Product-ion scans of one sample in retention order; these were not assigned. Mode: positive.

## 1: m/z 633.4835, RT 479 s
peak	mass	height
1	631.471	89.3
2	623.345	78.6
3	619.420	75.0
4	589.391	78.6
5	439.401	82.2
6	410.829	96.5
7	383.202	85.8
8	378.310	78.6
9	321.111	82.2
10	295.189	78.6
11	277.098	78.6
12	272.248	75.0
13	233.180	89.3
14	233.080	89.3
15	226.959	100.0
16	204.158	75.0
17	156.887	78.6
18	125.096	71.5

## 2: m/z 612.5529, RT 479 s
peak	mass	height
1	610.471	8.2
2	597.491	12.2
3	596.479	44.6
4	595.477	100.0
5	551.447	7.0
6	372.223	12.5
7	371.221	23.1
8	357.337	10.4
9	337.099	6.8
10	327.197	6.6
11	314.313	9.0
12	313.309	16.7
13	309.195	8.4
14	283.263	10.8
15	265.168	11.4
16	221.138	11.8
17	177.112	10.0
18	133.086	11.8

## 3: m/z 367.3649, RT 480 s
peak	mass	height
1	365.136	100.0
2	243.099	4.2
3	147.119	5.2

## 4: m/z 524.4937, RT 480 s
peak	mass	height
1	509.427	10.7
2	508.427	37.2
3	507.425	100.0
4	313.309	8.9
5	283.174	26.3
6	177.113	5.4
7	133.086	8.0

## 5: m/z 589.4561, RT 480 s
peak	mass	height
1	587.441	100.0
2	587.332	68.3
3	569.383	53.7
4	445.108	46.4
5	432.820	51.2
6	423.727	51.2
7	365.145	41.5
8	340.899	48.8
9	334.902	58.6
10	283.269	43.9
11	278.188	63.4
12	243.145	46.4
13	197.134	61.0
14	173.128	48.8
15	148.082	46.4
16	141.089	48.8
17	133.085	95.2
18	99.041	48.8

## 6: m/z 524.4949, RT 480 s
peak	mass	height
1	509.431	6.4
2	508.430	27.1
3	507.427	100.0
4	313.311	8.4
5	283.176	16.5
6	177.112	8.9
7	133.086	11.2

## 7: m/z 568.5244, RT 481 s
peak	mass	height
1	553.458	7.6
2	552.455	34.4
3	551.453	100.0
4	357.338	5.4
5	328.204	4.2
6	327.202	17.5
7	314.317	4.4
8	313.311	8.4
9	269.281	6.0
10	265.167	4.0
11	239.146	4.0
12	221.137	7.5
13	177.115	17.3
14	133.086	10.7

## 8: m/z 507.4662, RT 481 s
peak	mass	height
1	463.395	8.7
2	419.366	8.4
3	367.278	8.4
4	365.143	11.7
5	313.311	29.9
6	283.174	76.9
7	269.284	32.2
8	265.162	12.1
9	239.149	16.8
10	225.259	16.4
11	203.100	9.1
12	195.118	15.8
13	184.222	8.1
14	178.113	20.5
15	177.113	41.3
16	148.113	8.4
17	139.148	8.7
18	133.083	100.0

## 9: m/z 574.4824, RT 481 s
peak	mass	height
1	572.743	38.5
2	571.380	98.1
3	569.441	38.5
4	541.446	40.4
5	540.488	48.1
6	366.144	48.1
7	365.138	53.9
8	347.205	44.3
9	345.307	44.3
10	337.112	100.0
11	283.264	40.4
12	283.161	40.4
13	261.109	73.1
14	205.065	44.3
15	151.094	38.5
16	127.036	44.3
17	121.068	53.9
18	115.014	36.6

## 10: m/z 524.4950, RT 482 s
peak	mass	height
1	509.431	5.1
2	508.429	27.8
3	507.426	100.0
4	357.337	4.4
5	313.309	7.9
6	283.176	18.0
7	177.112	8.3
8	133.086	12.0

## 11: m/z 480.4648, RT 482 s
peak	mass	height
1	465.402	6.9
2	464.401	26.4
3	463.399	100.0
4	313.311	5.5
5	239.149	23.0
6	177.113	6.7
7	133.085	12.1

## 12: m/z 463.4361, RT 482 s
peak	mass	height
1	461.314	10.1
2	420.381	23.1
3	419.254	10.5
4	384.312	10.5
5	314.312	21.1
6	313.309	31.2
7	239.149	88.7
8	225.256	19.8
9	195.123	13.8
10	178.115	10.9
11	177.112	43.7
12	151.096	22.3
13	141.167	14.2
14	141.120	12.6
15	133.086	100.0
16	131.085	10.9
17	107.075	10.1
18	107.052	11.7

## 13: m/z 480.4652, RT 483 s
peak	mass	height
1	465.405	4.7
2	464.402	24.9
3	463.399	100.0
4	313.311	6.3
5	239.149	22.4
6	177.112	6.5
7	133.086	15.2

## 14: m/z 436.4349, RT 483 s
peak	mass	height
1	421.380	5.5
2	420.376	26.1
3	419.374	100.0
4	313.309	7.5
5	196.128	4.8
6	195.123	29.9
7	177.113	6.8
8	133.086	13.6

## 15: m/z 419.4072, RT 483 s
peak	mass	height
1	383.361	6.1
2	331.320	6.3
3	269.290	6.1
4	265.143	6.3
5	237.165	6.9
6	196.125	12.4
7	195.123	100.0
8	189.158	5.8
9	177.113	25.7
10	155.181	5.8
11	152.098	7.8
12	151.098	21.0
13	149.024	7.8
14	135.099	6.6
15	134.091	6.1
16	133.086	57.6
17	126.130	6.1
18	117.094	7.8

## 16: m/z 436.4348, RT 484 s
peak	mass	height
1	421.379	4.1
2	420.377	25.4
3	419.374	100.0
4	195.123	39.2
5	177.112	6.8
6	133.087	13.6

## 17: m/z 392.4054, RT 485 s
peak	mass	height
1	377.353	6.0
2	376.350	22.9
3	375.348	83.1
4	313.311	8.8
5	269.283	5.0
6	225.259	5.1
7	195.118	4.5
8	183.213	5.6
9	170.200	4.3
10	157.103	4.6
11	152.101	7.3
12	151.097	100.0
13	134.087	5.7
14	133.086	29.3
15	107.068	8.0
16	97.102	5.0

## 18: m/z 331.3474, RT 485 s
peak	mass	height
1	329.225	5.6
2	322.074	6.2
3	263.188	5.9
4	233.198	5.9
5	210.126	5.3
6	157.054	9.2
7	150.062	9.8
8	149.059	100.0
9	113.132	7.4
10	113.080	7.1
11	107.070	18.0
12	107.042	6.8
13	106.041	6.5
14	105.034	36.1
15	101.965	5.6

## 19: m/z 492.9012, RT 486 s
peak	mass	height
1	490.887	29.0
2	490.385	44.5
3	484.849	32.7
4	484.349	77.8
5	482.875	48.2
6	482.371	98.8
7	481.871	30.2
8	330.246	27.2
9	272.203	25.3
10	269.717	30.9
11	243.179	26.5
12	233.175	17.9
13	214.155	47.5
14	185.130	29.6
15	173.153	100.0
16	155.171	19.8
17	118.099	28.4
18	115.113	72.8

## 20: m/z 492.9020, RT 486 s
peak	mass	height
1	490.887	27.7
2	490.384	30.8
3	485.355	30.0
4	484.852	47.3
5	484.348	100.0
6	482.871	28.1
7	482.376	42.3
8	481.872	78.5
9	301.227	17.3
10	272.194	44.6
11	270.217	16.1
12	269.720	19.6
13	243.176	24.6
14	214.155	30.8
15	185.135	21.5
16	174.156	16.1
17	173.154	67.3
18	115.111	35.8

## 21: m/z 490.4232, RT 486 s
peak	mass	height
1	484.847	23.2
2	484.349	84.2
3	482.878	10.1
4	482.371	26.5
5	481.869	100.0
6	371.243	11.9
7	298.741	22.3
8	289.235	11.9
9	272.201	17.6
10	269.719	17.6
11	243.177	19.0
12	233.174	14.9
13	231.195	25.0
14	214.150	11.3
15	174.149	12.2
16	173.152	35.1
17	117.090	11.3
18	115.111	28.6

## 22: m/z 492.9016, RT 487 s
peak	mass	height
1	490.882	21.9
2	490.383	31.4
3	485.354	30.3
4	484.852	38.3
5	484.349	100.0
6	482.871	28.5
7	482.370	32.6
8	481.874	65.1
9	330.237	15.0
10	301.218	14.7
11	289.233	19.9
12	272.193	13.5
13	243.177	13.3
14	241.199	16.7
15	231.197	32.8
16	214.154	33.1
17	173.155	65.1
18	117.092	13.3

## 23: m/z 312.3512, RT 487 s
peak	mass	height
1	310.313	19.4
2	283.181	19.4
3	269.006	25.2
4	267.053	18.4
5	247.130	20.4
6	211.165	19.4
7	159.026	20.4
8	156.057	22.3
9	149.058	100.0
10	105.070	26.2
11	105.032	22.3
12	98.057	22.3

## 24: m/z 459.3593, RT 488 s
peak	mass	height
1	440.346	76.7
2	427.359	80.0
3	413.331	83.3
4	407.375	100.0
5	281.214	73.3
6	269.199	73.3
7	245.146	76.7
8	219.218	80.0
9	185.132	66.7
10	183.106	86.7
11	174.092	80.0
12	163.109	76.7
13	145.090	73.3
14	135.118	70.0
15	129.056	66.7
16	116.085	76.7
17	112.088	83.3
18	109.067	86.7

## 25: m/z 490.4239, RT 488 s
peak	mass	height
1	487.358	24.2
2	484.854	55.0
3	484.348	100.0
4	483.372	24.2
5	482.375	53.7
6	481.871	59.1
7	453.356	25.5
8	414.824	17.4
9	308.672	17.4
10	301.219	45.0
11	270.222	22.8
12	255.161	22.1
13	243.178	29.5
14	231.192	20.8
15	175.130	24.2
16	173.155	47.0
17	117.089	18.1
18	115.113	35.6

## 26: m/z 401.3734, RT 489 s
peak	mass	height
1	399.309	45.4
2	383.331	24.6
3	303.261	17.7
4	291.268	100.0
5	253.190	17.7
6	243.177	16.9
7	161.093	27.7
8	160.086	16.9
9	157.102	33.8
10	133.106	20.8
11	131.085	25.4
12	125.063	20.8
13	111.117	19.2
14	107.100	24.6
15	105.069	30.8
16	105.037	21.5
17	103.051	20.0
18	95.085	18.5

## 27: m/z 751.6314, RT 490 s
peak	mass	height
1	749.533	59.0
2	748.601	44.3
3	748.517	100.0
4	747.517	52.5
5	481.385	39.4
6	425.334	41.0
7	414.821	41.0
8	387.276	39.4
9	337.106	44.3
10	313.234	45.9
11	287.143	39.4
12	231.193	98.4
13	176.112	44.3
14	175.132	55.8
15	174.163	44.3
16	173.156	57.4
17	173.117	41.0
18	117.087	44.3

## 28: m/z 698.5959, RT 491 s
peak	mass	height
1	696.543	12.0
2	695.611	8.3
3	682.525	19.7
4	681.515	18.8
5	663.452	9.8
6	487.402	9.5
7	437.283	8.0
8	343.152	8.9
9	331.722	8.6
10	312.298	26.1
11	311.294	100.0
12	263.211	8.3
13	244.165	7.7
14	236.187	8.6
15	175.133	17.8
16	163.072	13.5
17	142.945	8.3
18	132.989	9.8

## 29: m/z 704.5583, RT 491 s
peak	mass	height
1	366.138	12.5
2	365.136	100.0

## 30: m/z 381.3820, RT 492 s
peak	mass	height
1	276.271	53.7
2	275.276	45.0
3	261.260	43.7
4	255.205	83.7
5	227.173	86.3
6	215.177	60.0
7	213.164	62.5
8	201.159	46.2
9	173.134	50.0
10	160.120	50.0
11	159.119	50.0
12	157.100	46.2
13	149.129	43.7
14	147.119	60.0
15	145.101	67.5
16	139.148	77.5
17	133.101	100.0
18	130.079	56.2

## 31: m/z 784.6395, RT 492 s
peak	mass	height
1	682.807	15.1
2	487.327	18.4
3	486.151	15.1
4	366.143	14.5
5	360.315	15.1
6	337.099	25.7
7	335.182	17.1
8	329.055	16.4
9	278.251	14.5
10	277.214	15.8
11	245.155	15.1
12	228.207	35.5
13	227.202	100.0
14	227.103	15.8
15	207.212	15.1
16	188.857	15.8
17	172.139	18.4
18	171.138	77.7

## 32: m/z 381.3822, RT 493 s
peak	mass	height
1	287.273	22.8
2	275.276	22.2
3	233.223	24.7
4	213.164	46.3
5	199.146	22.2
6	187.150	21.6
7	173.132	38.9
8	161.132	24.1
9	159.117	100.0
10	149.133	21.6
11	147.120	50.6
12	146.103	35.8
13	145.099	56.8
14	133.100	43.8
15	131.086	53.7
16	111.120	30.3
17	107.086	53.7
18	105.069	33.4

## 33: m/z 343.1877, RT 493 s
peak	mass	height
1	341.265	6.5
2	291.261	4.0
3	251.172	4.6
4	165.081	5.6
5	164.078	10.6
6	163.076	100.0
7	106.043	6.3
8	105.034	23.8
9	104.062	5.2
10	96.026	5.2

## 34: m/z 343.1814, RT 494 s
peak	mass	height
1	260.210	4.5
2	203.020	4.1
3	164.080	14.4
4	163.104	4.3
5	163.075	100.0
6	106.037	9.6
7	105.033	35.8

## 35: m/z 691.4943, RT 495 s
peak	mass	height
1	689.509	21.5
2	688.488	22.6
3	654.465	26.6
4	653.460	64.9
5	484.372	12.8
6	483.369	51.8
7	416.239	28.1
8	415.232	100.0
9	398.224	32.1
10	397.221	89.1
11	313.286	11.3
12	228.130	19.7
13	227.128	70.5
14	153.091	17.9
15	126.100	13.5
16	125.095	15.7
17	107.083	12.8
18	97.099	15.3

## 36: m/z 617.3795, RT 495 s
peak	mass	height
1	615.458	100.0
2	607.436	54.5
3	606.941	60.6
4	599.469	47.0
5	538.469	43.9
6	537.376	43.9
7	520.351	40.9
8	405.303	40.9
9	385.366	43.9
10	358.269	71.2
11	333.771	47.0
12	333.188	48.5
13	297.311	42.4
14	263.208	39.4
15	232.143	45.5
16	199.121	42.4
17	177.118	75.8
18	142.937	78.8

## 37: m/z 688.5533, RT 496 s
peak	mass	height
1	686.476	8.9
2	671.472	14.3
3	655.469	11.8
4	654.467	30.0
5	653.461	63.4
6	484.371	36.5
7	483.370	72.2
8	416.236	27.8
9	415.234	100.0
10	399.233	7.5
11	398.228	22.0
12	397.221	90.1
13	228.132	17.4
14	227.127	75.8
15	189.113	12.1
16	175.132	8.2
17	171.099	11.8
18	125.096	23.0

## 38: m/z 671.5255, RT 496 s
peak	mass	height
1	668.542	11.3
2	654.462	31.8
3	653.465	68.2
4	484.372	19.0
5	483.369	70.6
6	416.239	23.8
7	415.233	98.8
8	415.185	8.3
9	398.226	18.5
10	397.225	100.0
11	366.130	11.3
12	228.132	14.6
13	227.128	51.2
14	189.114	11.3
15	171.103	10.1
16	143.106	16.1
17	126.103	15.5
18	123.043	8.0

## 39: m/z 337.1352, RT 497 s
peak	mass	height
1	335.254	5.4
2	335.179	5.4
3	329.196	6.1
4	319.276	7.7
5	299.311	20.5
6	298.310	100.0
7	295.039	6.1
8	294.203	8.6

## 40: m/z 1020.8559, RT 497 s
peak	mass	height
1	1004.760	54.7
2	1003.756	87.5
3	951.117	34.4
4	828.284	43.8
5	824.409	35.9
6	679.491	37.5
7	524.382	40.6
8	405.324	39.1
9	365.129	37.5
10	349.263	34.4
11	293.222	39.1
12	290.252	50.0
13	249.213	54.7
14	231.196	67.2
15	175.131	68.8
16	173.154	100.0
17	117.090	67.2
18	103.053	32.8

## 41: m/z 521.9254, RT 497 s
peak	mass	height
1	520.404	20.3
2	519.905	60.1
3	519.399	100.0
4	514.368	42.7
5	513.869	74.2
6	513.372	70.9
7	512.397	54.3
8	511.894	47.3
9	511.392	77.6
10	510.891	99.5
11	301.222	24.1
12	272.197	20.3
13	243.175	34.4
14	231.196	24.5
15	214.155	22.0
16	175.133	29.5
17	173.154	47.7
18	115.111	39.4

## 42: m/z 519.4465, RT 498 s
peak	mass	height
1	513.870	40.0
2	513.367	35.7
3	512.397	11.4
4	511.891	33.4
5	511.396	51.0
6	510.891	100.0
7	359.286	9.1
8	356.789	10.2
9	327.759	13.3
10	301.220	10.0
11	298.741	9.5
12	272.194	9.3
13	243.178	9.8
14	232.197	9.3
15	231.195	14.5
16	214.155	19.5
17	173.153	25.5
18	115.112	16.0

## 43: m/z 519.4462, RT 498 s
peak	mass	height
1	513.874	19.0
2	513.369	28.9
3	512.399	9.5
4	511.896	21.6
5	511.393	64.2
6	510.892	100.0
7	405.323	8.1
8	327.763	7.6
9	298.741	8.6
10	272.196	13.5
11	270.218	7.1
12	269.721	17.9
13	233.172	9.8
14	231.196	11.1
15	214.154	10.3
16	173.153	34.6
17	117.092	12.2
18	115.111	21.6

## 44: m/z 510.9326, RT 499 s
peak	mass	height
1	502.373	18.4
2	405.321	23.7
3	327.766	25.7
4	301.215	21.2
5	270.219	23.7
6	269.718	43.7
7	251.179	23.3
8	243.175	21.2
9	233.176	16.7
10	232.195	17.6
11	231.198	37.1
12	214.154	49.4
13	193.143	22.9
14	185.133	20.0
15	175.130	21.2
16	174.156	29.4
17	173.152	100.0
18	115.110	79.2

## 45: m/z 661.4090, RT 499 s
peak	mass	height
1	659.532	30.6
2	659.453	56.5
3	658.512	38.8
4	636.976	35.3
5	581.469	29.4
6	543.428	32.9
7	542.418	57.6
8	541.405	100.0
9	453.351	30.6
10	425.328	29.4
11	323.249	30.6
12	243.122	35.3
13	207.137	34.1
14	171.098	29.4
15	153.090	28.2
16	142.939	29.4
17	117.070	29.4
18	101.059	32.9

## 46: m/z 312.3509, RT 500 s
peak	mass	height
1	310.298	19.2
2	299.227	33.7
3	296.222	21.1
4	295.152	19.2
5	281.197	29.8
6	273.222	24.0
7	266.930	23.1
8	237.254	19.2
9	211.027	24.0
10	149.059	100.0
11	149.005	19.2
12	142.092	18.3
13	141.984	25.0
14	139.989	42.3
15	135.081	20.2
16	126.874	18.3
17	115.055	19.2
18	105.032	57.7

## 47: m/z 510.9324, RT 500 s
peak	mass	height
1	509.379	23.2
2	508.365	29.0
3	405.326	18.2
4	369.265	17.0
5	298.743	36.7
6	289.241	19.3
7	272.196	28.6
8	269.719	34.4
9	243.171	21.6
10	233.171	40.6
11	231.194	54.4
12	214.153	24.3
13	203.162	17.0
14	193.143	15.8
15	175.131	18.9
16	173.153	100.0
17	117.090	37.5
18	115.111	37.1

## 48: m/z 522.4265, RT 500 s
peak	mass	height
1	520.409	30.7
2	519.907	98.7
3	519.403	58.3
4	514.374	31.5
5	513.871	29.9
6	513.369	88.5
7	511.895	38.1
8	511.397	100.0
9	510.893	97.9
10	359.768	21.3
11	301.214	20.5
12	269.721	33.3
13	243.177	33.6
14	231.199	26.8
15	214.153	26.8
16	173.153	77.2
17	117.091	27.6
18	115.112	31.0

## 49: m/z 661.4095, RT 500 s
peak	mass	height
1	659.455	53.0
2	657.449	73.5
3	643.479	38.6
4	627.474	60.3
5	626.451	49.4
6	625.472	100.0
7	541.408	59.1
8	498.396	49.4
9	483.372	66.3
10	456.374	54.2
11	388.238	35.0
12	387.237	92.8
13	385.219	50.6
14	369.225	90.4
15	245.140	45.8
16	243.117	41.0
17	195.063	42.2
18	125.095	59.1

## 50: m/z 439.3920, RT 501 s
peak	mass	height
1	382.326	38.3
2	239.150	47.1
3	215.180	64.7
4	189.164	38.3
5	167.176	57.4
6	165.128	39.7
7	163.082	36.8
8	149.095	58.8
9	137.137	47.1
10	134.113	39.7
11	133.104	76.5
12	129.069	60.3
13	123.118	73.6
14	119.086	61.8
15	110.112	38.3
16	107.084	100.0
17	100.087	44.1
18	95.084	61.8

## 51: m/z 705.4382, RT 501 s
peak	mass	height
1	703.483	5.2
2	586.436	6.6
3	585.432	19.2
4	366.137	14.7
5	365.136	100.0
6	142.940	5.6

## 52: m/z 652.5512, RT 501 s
peak	mass	height
1	652.552	5.9
2	427.363	4.9
3	419.363	5.1
4	373.222	5.7
5	371.277	5.1
6	339.293	6.1
7	339.112	5.9
8	338.108	19.4
9	337.105	100.0
10	323.292	4.9
11	314.152	5.1
12	261.105	5.1
13	245.146	5.1
14	231.111	4.7
15	227.199	7.8
16	212.154	4.9
17	207.125	6.3
18	107.083	4.4

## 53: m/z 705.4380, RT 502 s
peak	mass	height
1	703.497	4.6
2	586.438	6.3
3	585.435	9.7
4	366.137	28.8
5	365.135	100.0
6	239.087	4.5

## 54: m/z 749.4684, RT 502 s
peak	mass	height
1	746.654	27.5
2	744.056	27.5
3	743.576	28.3
4	743.052	40.8
5	649.473	45.8
6	630.464	40.0
7	629.461	100.0
8	356.787	28.3
9	327.761	66.7
10	298.739	70.8
11	289.246	48.4
12	269.721	44.2
13	233.176	40.0
14	231.196	49.2
15	175.136	32.5
16	173.154	64.2
17	115.108	50.0
18	99.079	32.5

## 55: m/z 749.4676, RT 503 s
peak	mass	height
1	747.551	41.9
2	649.467	27.8
3	648.483	23.6
4	630.460	63.4
5	629.461	100.0
6	585.440	16.2
7	327.763	17.8
8	298.743	37.2
9	283.115	23.6
10	272.197	15.7
11	269.718	22.0
12	239.092	15.7
13	233.184	17.8
14	231.195	27.2
15	214.153	23.0
16	173.154	22.0
17	144.105	17.3
18	137.936	15.7

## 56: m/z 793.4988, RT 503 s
peak	mass	height
1	791.581	26.7
2	775.547	26.7
3	761.548	25.5
4	693.508	73.3
5	692.500	25.5
6	675.488	38.9
7	674.488	55.6
8	674.029	24.4
9	673.488	100.0
10	630.457	26.7
11	555.694	25.5
12	459.224	31.1
13	369.143	24.4
14	365.142	70.0
15	337.099	38.9
16	291.186	25.5
17	133.099	25.5
18	95.087	24.4

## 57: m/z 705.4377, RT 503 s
peak	mass	height
1	585.431	7.3
2	367.144	5.9
3	366.140	23.7
4	365.135	100.0

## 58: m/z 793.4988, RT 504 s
peak	mass	height
1	791.566	45.3
2	790.624	42.2
3	693.508	32.8
4	692.506	45.3
5	674.495	62.5
6	673.485	100.0
7	604.420	32.8
8	511.338	34.4
9	455.376	34.4
10	365.140	43.7
11	347.172	32.8
12	337.108	37.5
13	309.284	43.7
14	273.190	32.8
15	269.238	34.4
16	239.110	35.9
17	232.025	34.4
18	186.121	32.8

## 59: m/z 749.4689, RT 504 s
peak	mass	height
1	747.640	57.4
2	747.493	59.2
3	746.631	51.8
4	746.553	61.1
5	743.549	63.0
6	743.063	79.6
7	688.992	55.5
8	630.458	79.6
9	629.457	90.7
10	394.804	51.8
11	356.784	83.3
12	337.113	51.8
13	289.238	68.5
14	270.218	83.3
15	233.178	81.5
16	231.196	87.0
17	173.154	100.0
18	117.090	79.6

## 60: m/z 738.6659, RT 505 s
peak	mass	height
1	737.043	11.7
2	736.515	16.2
3	721.593	12.4
4	642.519	12.4
5	453.283	10.2
6	433.354	13.2
7	302.247	10.5
8	289.232	27.1
9	272.205	11.7
10	231.196	13.5
11	217.181	24.8
12	175.150	10.9
13	173.150	22.9
14	145.121	100.0
15	141.118	12.0
16	117.092	10.9
17	115.112	13.5
18	102.104	9.8

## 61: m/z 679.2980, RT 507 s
peak	mass	height
1	677.484	6.2
2	676.620	4.4
3	631.213	4.1
4	367.145	7.5
5	366.141	40.2
6	365.136	100.0
7	341.241	4.4
8	338.109	11.6
9	337.138	8.3
10	337.105	52.8
11	291.227	4.4
12	249.163	4.1
13	219.165	4.6
14	168.139	5.0

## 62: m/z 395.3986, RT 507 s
peak	mass	height
1	393.295	26.6
2	289.287	21.1
3	275.276	53.9
4	255.211	24.7
5	227.181	20.6
6	213.163	29.8
7	201.163	48.0
8	199.145	22.5
9	173.131	20.6
10	159.118	48.2
11	157.101	26.6
12	147.116	34.1
13	145.102	100.0
14	133.101	33.1
15	117.071	24.7
16	111.118	27.9
17	107.084	23.3
18	105.069	27.4

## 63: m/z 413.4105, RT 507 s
peak	mass	height
1	411.355	16.2
2	396.369	22.3
3	395.367	100.0
4	295.247	12.9
5	255.211	14.0
6	241.199	14.0
7	235.237	18.7
8	213.159	19.1
9	173.130	11.5
10	161.132	14.8
11	159.118	19.4
12	147.116	11.5
13	145.101	11.5
14	135.125	11.2
15	133.110	11.5
16	131.086	11.9
17	105.068	11.2
18	95.083	14.8

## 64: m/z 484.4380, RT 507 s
peak	mass	height
1	467.862	8.9
2	467.359	10.4
3	337.118	8.5
4	252.156	8.9
5	212.140	20.8
6	211.132	100.0
7	195.135	13.9
8	194.122	8.5
9	193.124	39.4
10	175.111	22.8
11	166.129	8.5
12	149.130	10.8
13	141.113	15.8
14	137.129	8.5
15	133.102	25.9
16	119.089	8.5
17	113.060	17.8
18	107.085	12.4

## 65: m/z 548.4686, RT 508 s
peak	mass	height
1	542.892	9.9
2	542.393	40.8
3	540.415	39.7
4	539.914	100.0
5	395.307	11.1
6	350.261	13.4
7	346.783	11.1
8	330.742	9.9
9	298.741	9.9
10	295.225	16.0
11	273.172	10.3
12	272.196	22.9
13	263.162	13.7
14	185.097	10.3
15	173.154	19.8
16	135.120	9.2
17	133.083	9.2
18	115.074	9.5

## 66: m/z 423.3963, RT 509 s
peak	mass	height
1	340.267	22.6
2	339.266	26.3
3	328.273	42.3
4	327.268	100.0
5	245.194	13.6
6	241.194	18.2
7	219.174	32.4
8	217.196	35.8
9	205.158	12.9
10	201.162	13.9
11	193.158	12.9
12	161.130	13.1
13	147.121	14.6
14	135.118	15.8
15	133.101	23.1
16	119.082	13.4
17	109.102	15.6
18	107.086	21.6

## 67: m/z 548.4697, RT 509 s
peak	mass	height
1	542.892	14.8
2	542.388	38.8
3	541.414	14.4
4	540.914	39.4
5	540.413	50.1
6	539.911	100.0
7	337.108	10.2
8	327.757	11.8
9	301.219	12.9
10	299.253	10.5
11	289.239	11.3
12	269.720	8.7
13	231.192	20.7
14	175.129	9.6
15	174.153	9.6
16	173.156	21.6
17	117.092	13.3
18	115.110	17.9

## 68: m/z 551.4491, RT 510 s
peak	mass	height
1	549.931	18.4
2	549.429	49.3
3	548.931	100.0
4	548.426	62.3
5	543.396	23.3
6	542.892	44.4
7	542.391	46.0
8	541.411	14.3
9	540.919	27.3
10	540.415	76.5
11	539.913	70.0
12	298.738	16.8
13	295.225	20.3
14	233.175	19.0
15	231.196	19.7
16	173.153	37.2
17	117.092	16.9
18	115.111	19.5

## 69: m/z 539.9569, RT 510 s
peak	mass	height
1	538.425	22.8
2	531.389	13.1
3	365.291	13.5
4	327.757	14.5
5	309.231	11.7
6	298.739	22.8
7	291.217	15.9
8	272.198	24.5
9	269.720	21.7
10	243.173	15.2
11	233.174	11.7
12	231.196	36.5
13	214.156	22.8
14	212.176	12.8
15	175.133	22.4
16	173.154	100.0
17	117.093	28.3
18	115.111	52.4

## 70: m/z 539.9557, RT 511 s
peak	mass	height
1	357.287	13.3
2	356.780	19.3
3	327.761	16.3
4	299.240	13.0
5	298.740	16.3
6	289.238	15.2
7	272.197	14.4
8	269.716	23.8
9	243.172	36.2
10	234.175	12.7
11	233.174	29.8
12	232.189	14.4
13	231.195	41.7
14	214.158	21.8
15	174.159	13.8
16	173.153	100.0
17	117.092	35.4
18	115.111	41.4

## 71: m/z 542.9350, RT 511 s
peak	mass	height
1	540.915	23.4
2	540.409	49.1
3	539.914	49.7
4	463.358	14.9
5	407.298	15.8
6	309.223	16.7
7	298.741	18.7
8	272.195	28.4
9	270.218	14.6
10	269.719	20.2
11	243.176	38.3
12	241.200	19.9
13	233.172	23.1
14	231.195	54.7
15	214.154	41.8
16	174.155	15.8
17	173.154	100.0
18	115.113	29.5

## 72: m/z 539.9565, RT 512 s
peak	mass	height
1	347.278	20.1
2	327.764	10.7
3	309.225	13.5
4	298.737	21.6
5	291.216	12.4
6	289.240	22.2
7	272.196	17.1
8	270.221	16.9
9	269.718	34.3
10	243.178	22.2
11	241.200	10.9
12	233.176	15.2
13	231.196	35.0
14	214.157	23.4
15	175.134	12.0
16	173.154	100.0
17	117.090	30.9
18	115.112	29.8

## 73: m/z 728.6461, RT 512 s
peak	mass	height
1	726.961	34.2
2	726.499	39.2
3	725.556	38.0
4	713.568	39.2
5	712.565	70.9
6	711.564	100.0
7	643.429	30.4
8	521.381	50.7
9	483.380	40.5
10	453.246	62.1
11	385.367	45.6
12	338.118	32.9
13	337.107	59.5
14	249.111	34.2
15	228.129	34.2
16	227.131	38.0
17	163.108	45.6
18	135.115	36.7

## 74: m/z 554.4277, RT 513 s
peak	mass	height
1	552.902	9.0
2	552.408	20.2
3	551.906	64.1
4	551.404	100.0
5	550.905	51.9
6	543.392	14.2
7	542.892	23.4
8	542.392	11.5
9	371.246	6.3
10	330.245	6.2
11	301.717	6.2
12	272.193	8.3
13	243.179	7.7
14	233.170	7.2
15	231.190	6.0
16	214.155	10.0
17	173.155	12.8
18	115.111	7.7

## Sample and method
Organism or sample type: Homo sapiens
Instrument: maXis
Material: skin swab
Data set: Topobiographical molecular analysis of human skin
